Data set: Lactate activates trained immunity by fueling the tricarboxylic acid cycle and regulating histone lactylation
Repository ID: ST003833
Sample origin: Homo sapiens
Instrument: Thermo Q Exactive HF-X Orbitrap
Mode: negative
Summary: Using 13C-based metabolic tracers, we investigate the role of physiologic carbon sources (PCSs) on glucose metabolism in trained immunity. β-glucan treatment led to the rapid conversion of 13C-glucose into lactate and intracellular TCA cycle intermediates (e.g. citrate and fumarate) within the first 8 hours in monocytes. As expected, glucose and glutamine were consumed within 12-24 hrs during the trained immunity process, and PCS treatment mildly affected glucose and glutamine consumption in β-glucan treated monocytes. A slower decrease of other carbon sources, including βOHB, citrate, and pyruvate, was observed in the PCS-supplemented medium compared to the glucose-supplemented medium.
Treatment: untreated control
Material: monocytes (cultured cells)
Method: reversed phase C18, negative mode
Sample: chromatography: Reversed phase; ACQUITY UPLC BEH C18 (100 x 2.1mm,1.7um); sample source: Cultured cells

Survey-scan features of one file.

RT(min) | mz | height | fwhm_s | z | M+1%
13.11 | 188.9631 | 3.9e4 | 4 | - | -
13.11 | 254.9204 | 1.1e4 | 14 | - | -
13.11 | 356.8825 | 9.9e3 | 17 | - | -
13.11 | 174.0412 | 9.5e3 | 51 | - | -
13.11 | 384.8349 | 5.5e3 | 14 | - | -
13.11 | 339.9280 | 5.2e3 | 20 | - | -
13.12 | 390.8338 | 9.2e3 | 13 | - | -
13.13 | 288.9500 | 8.5e3 | 18 | - | -
13.13 | 203.9372 | 4.7e3 | 30 | - | -
13.13 | 235.9921 | 4.1e3 | 16 | - | -
13.14 | 154.9479 | 3.6e4 | 9 | - | -
13.14 | 195.9141 | 6.0e3 | 16 | - | -
13.14 | 387.8340 | 5.9e3 | 15 | - | -
13.15 | 184.9862 | 5.0e3 | 24 | - | -
13.16 | 388.8329 | 5.9e3 | 15 | - | -
13.16 | 200.9438 | 7.4e3 | 21 | - | -
13.16 | 266.9988 | 4.7e3 | 23 | - | -
13.16 | 392.8357 | 4.1e3 | 14 | - | -
13.17 | 188.9631 | 4.8e4 | 9 | - | -
13.17 | 187.9423 | 3.7e4 | 11 | - | -
13.17 | 266.9402 | 3.6e4 | 17 | - | -
13.17 | 173.9580 | 2.7e4 | 10 | - | -
13.17 | 315.8491 | 2.2e4 | 50 | - | -
13.17 | 232.9109 | 1.2e4 | 15 | - | -
13.17 | 350.9147 | 1.2e4 | 20 | - | -
13.17 | 317.8495 | 1.1e4 | 42 | - | -
13.17 | 310.8882 | 8.7e3 | 14 | - | -
13.17 | 158.9525 | 8.5e3 | 17 | - | -
13.17 | 273.8913 | 8.1e3 | 25 | 1 | 24
13.17 | 267.9398 | 4.6e3 | 11 | - | -
13.18 | 278.9303 | 8.3e3 | 6 | - | -
13.18 | 331.9196 | 5.6e3 | 16 | - | -
13.18 | 260.9104 | 4.1e3 | 14 | - | -
13.20 | 174.9474 | 3.4e4 | 21 | - | -
13.20 | 173.9580 | 3.3e4 | 2 | - | -
13.20 | 252.9246 | 9.3e3 | 20 | - | -
13.20 | 218.8952 | 7.5e3 | 17 | - | -
13.21 | 162.8940 | 1.2e4 | 18 | - | -
13.21 | 236.9297 | 4.4e3 | 16 | - | -
13.22 | 278.8619 | 6.9e3 | 14 | - | -
13.22 | 320.8507 | 1.1e4 | 40 | 1 | 18
13.22 | 234.9141 | 1.1e4 | 19 | - | -
13.23 | 218.9638 | 4.5e4 | 11 | - | -
13.23 | 186.9741 | 1.2e4 | 9 | - | -
13.23 | 362.9872 | 4.4e3 | 19 | - | -
13.24 | 190.9290 | 3.5e4 | 21 | 1 | 5
13.24 | 381.9058 | 7.7e3 | 27 | - | -
13.24 | 163.0617 | 6.2e3 | 120 | - | -
13.24 | 226.9280 | 5.1e3 | 32 | - | -
13.24 | 338.9032 | 4.8e3 | 23 | - | -
13.25 | 173.9580 | 3.9e4 | 2 | - | -
13.25 | 316.8481 | 2.0e4 | 48 | - | -
13.25 | 379.9097 | 1.5e4 | 29 | - | -
13.25 | 326.9084 | 5.7e3 | 28 | - | -
13.25 | 344.9181 | 4.1e3 | 13 | - | -
13.25 | 275.9356 | 1.6e4 | 60 | - | -
13.25 | 314.8484 | 1.3e4 | 28 | - | -
13.26 | 380.9060 | 2.9e4 | 28 | - | -
13.26 | 382.9031 | 4.4e3 | 17 | - | -
13.27 | 340.0011 | 6.4e3 | 40 | - | -
13.27 | 378.8157 | 6.1e3 | 22 | - | -
13.27 | 318.8487 | 2.9e4 | 52 | - | -
13.27 | 257.9251 | 1.1e4 | 43 | - | -
13.27 | 288.0729 | 9.1e3 | 52 | - | -
13.27 | 259.9209 | 7.6e3 | 44 | - | -
13.27 | 244.9600 | 7.1e3 | 53 | - | -
13.28 | 154.9479 | 5.4e4 | 9 | - | -
13.28 | 277.9316 | 1.2e4 | 47 | - | -
13.28 | 219.9634 | 6.2e3 | 16 | - | -
13.28 | 376.8150 | 4.6e3 | 25 | - | -
13.31 | 190.9289 | 4.6e4 | 4 | 1 | 4
13.31 | 173.9580 | 3.8e4 | 4 | - | -
13.33 | 258.9213 | 4.6e4 | 47 | - | -
13.33 | 335.9027 | 3.9e4 | 41 | - | -
13.33 | 338.8959 | 2.2e4 | 40 | 1 | 20
13.33 | 260.9176 | 5.8e3 | 30 | - | -
13.33 | 288.9369 | 4.9e3 | 21 | - | -
13.33 | 312.8501 | 1.7e4 | 47 | - | -
13.33 | 233.9246 | 8.5e3 | 42 | - | -
13.33 | 197.9584 | 7.7e3 | 52 | - | -
13.33 | 304.9273 | 5.0e3 | 16 | - | -
13.34 | 235.9090 | 6.7e3 | 36 | - | -
13.34 | 375.8160 | 4.3e3 | 20 | - | -
13.35 | 218.9638 | 5.4e4 | 7 | - | -
13.35 | 174.9623 | 6.6e3 | 22 | - | -
13.36 | 337.8987 | 3.6e4 | 42 | - | -
13.36 | 312.8993 | 5.5e3 | 32 | - | -
13.37 | 396.8658 | 1.2e4 | 41 | - | -
13.40 | 151.0616 | 4.2e3 | 3 | - | -
13.41 | 190.9289 | 5.1e4 | 7 | - | -
13.44 | 151.0616 | 4.5e3 | 6 | - | -
13.44 | 256.8659 | 4.3e3 | 35 | - | -
13.44 | 198.9548 | 3.3e4 | 58 | - | -
13.44 | 293.8914 | 7.4e3 | 42 | 1 | 17
13.45 | 162.8396 | 1.6e4 | 18 | - | -
13.48 | 219.9632 | 5.2e3 | 2 | - | -
13.49 | 313.8865 | 4.0e3 | 30 | - | -
13.50 | 218.9638 | 5.8e4 | 17 | - | -
13.50 | 292.8918 | 3.8e4 | 51 | - | -
13.50 | 310.9026 | 3.0e4 | 49 | - | -
13.50 | 278.9305 | 1.5e4 | 46 | - | -
13.50 | 311.9021 | 6.8e3 | 34 | - | -
13.50 | 234.9218 | 5.7e3 | 51 | - | -
13.52 | 216.9652 | 4.3e3 | 22 | - | -
13.53 | 190.9290 | 5.5e4 | 3 | - | -
13.53 | 339.8684 | 4.3e3 | 42 | - | -
13.54 | 200.9533 | 7.6e3 | 29 | - | -
13.56 | 162.8939 | 7.0e3 | 2 | - | -
13.59 | 151.0616 | 4.6e3 | 8 | - | -
13.59 | 161.0460 | 2.6e4 | 4 | - | -
13.59 | 200.9533 | 7.1e3 | 5 | - | -
13.60 | 219.9632 | 6.9e3 | 9 | - | -
13.65 | 187.9423 | 5.7e4 | 42 | - | -
13.65 | 173.9579 | 4.5e4 | 45 | - | -
13.66 | 161.0460 | 3.1e4 | 5 | - | -
13.66 | 294.8886 | 4.5e3 | 28 | - | -
13.67 | 238.9156 | 4.4e3 | 2 | - | -
13.69 | 151.0075 | 5.4e3 | 64 | - | -
13.69 | 151.0616 | 3.8e3 | 6 | - | -
13.69 | 162.8939 | 9.4e3 | 11 | - | -
13.73 | 219.9632 | 6.2e3 | 3 | - | -
13.75 | 161.0460 | 2.6e4 | 7 | - | -
13.77 | 162.8396 | 2.2e4 | 20 | - | -
13.80 | 200.9533 | 8.2e3 | 6 | - | -
13.81 | 219.9632 | 6.3e3 | 11 | 1 | 22
13.85 | 200.9533 | 5.8e3 | 2 | - | -
13.87 | 174.9623 | 7.7e3 | 42 | - | -
13.89 | 200.9534 | 7.9e3 | 5 | - | -
13.92 | 160.8428 | 2.2e4 | 2 | - | -
13.92 | 187.9423 | 4.8e4 | 9 | - | -
13.93 | 219.9632 | 4.9e3 | 2 | - | -
13.94 | 191.0201 | 2.6e4 | 3 | - | -
13.96 | 200.9533 | 5.7e3 | 3 | - | -
13.96 | 161.0460 | 2.6e4 | 4 | - | -
13.99 | 191.0202 | 2.4e4 | 6 | - | -
13.99 | 162.8939 | 7.2e3 | 10 | - | -
13.99 | 219.9633 | 6.1e3 | 6 | - | -
14.00 | 218.9638 | 5.4e4 | 19 | - | -
14.00 | 161.0460 | 2.7e4 | 7 | - | -
14.04 | 200.9534 | 6.4e3 | 10 | - | -
14.07 | 219.9633 | 5.5e3 | 4 | - | -
14.08 | 187.9423 | 4.4e4 | 2 | - | -
14.09 | 173.9580 | 3.8e4 | 11 | - | -
14.09 | 162.8940 | 7.0e3 | 12 | - | -
14.09 | 196.9214 | 5.0e3 | 41 | - | -
14.14 | 162.8396 | 3.3e4 | 15 | - | -
14.14 | 219.9633 | 4.4e3 | 4 | - | -
14.15 | 222.8507 | 4.3e3 | 46 | - | -
14.16 | 187.9423 | 4.1e4 | 2 | - | -
14.17 | 200.9534 | 5.9e3 | 2 | - | -
14.19 | 187.9423 | 4.0e4 | 1 | - | -
14.21 | 187.9424 | 4.3e4 | 4 | - | -
14.21 | 219.9633 | 4.6e3 | 3 | 1 | 26
14.23 | 200.9534 | 7.0e3 | 4 | - | -
14.25 | 219.9633 | 4.8e3 | 7 | - | -
14.25 | 196.9214 | 4.5e3 | 3 | - | -
14.27 | 187.9423 | 4.1e4 | 4 | - | -
14.29 | 173.9580 | 3.5e4 | 4 | 1 | 16
14.30 | 162.8940 | 6.8e3 | 39 | - | -
14.30 | 200.9534 | 6.3e3 | 4 | - | -
14.33 | 173.9580 | 3.2e4 | 35 | - | -
14.33 | 191.0202 | 2.2e4 | 6 | - | -
14.36 | 187.9423 | 4.1e4 | 6 | - | -
14.38 | 154.9479 | 4.7e4 | 10 | - | -
14.38 | 219.9633 | 5.2e3 | 5 | - | -
14.41 | 174.9623 | 4.9e3 | 15 | - | -
14.43 | 218.9638 | 4.5e4 | 23 | - | -
14.43 | 200.9534 | 6.6e3 | 9 | - | -
14.43 | 162.8396 | 2.5e4 | 21 | - | -
14.43 | 198.9548 | 2.0e4 | 23 | - | -
14.46 | 187.9423 | 3.8e4 | 2 | - | -
14.54 | 154.9479 | 4.4e4 | 8 | - | -
14.54 | 212.9164 | 2.3e4 | 78 | - | -
14.54 | 200.9534 | 5.6e3 | 6 | - | -
14.59 | 162.8396 | 2.3e4 | 8 | - | -
14.59 | 200.9534 | 5.0e3 | 2 | - | -
14.61 | 187.9423 | 3.6e4 | 3 | - | -
14.63 | 154.9479 | 4.1e4 | 2 | - | -
14.63 | 174.9622 | 4.5e3 | 3 | - | -
14.65 | 200.9534 | 5.2e3 | 4 | - | -
14.67 | 219.9633 | 5.0e3 | 6 | - | -
14.69 | 187.9423 | 3.5e4 | 2 | - | -
14.70 | 151.0616 | 4.3e3 | 6 | - | -
14.73 | 160.8429 | 2.0e4 | 2 | - | -
14.73 | 200.9534 | 6.1e3 | 4 | - | -
14.73 | 219.9633 | 4.9e3 | 16 | 1 | 25
14.74 | 154.9479 | 4.1e4 | 6 | - | -
14.74 | 187.9423 | 3.9e4 | 4 | - | -
14.74 | 174.9623 | 4.9e3 | 7 | - | -
14.78 | 187.9423 | 3.7e4 | 9 | - | -
14.79 | 162.8396 | 2.6e4 | 13 | - | -
14.81 | 154.9479 | 4.5e4 | 4 | - | -
14.82 | 161.0460 | 2.6e4 | 15 | - | -
14.82 | 174.9623 | 4.9e3 | 9 | - | -
14.83 | 200.9534 | 4.4e3 | 2 | - | -
14.92 | 162.8396 | 2.4e4 | 4 | - | -
14.96 | 187.9423 | 3.7e4 | 3 | - | -
14.96 | 162.8396 | 2.7e4 | 2 | - | -
14.97 | 174.9622 | 4.9e3 | 3 | - | -
14.98 | 162.8396 | 2.4e4 | 2 | - | -
14.99 | 187.9423 | 3.4e4 | 2 | - | -
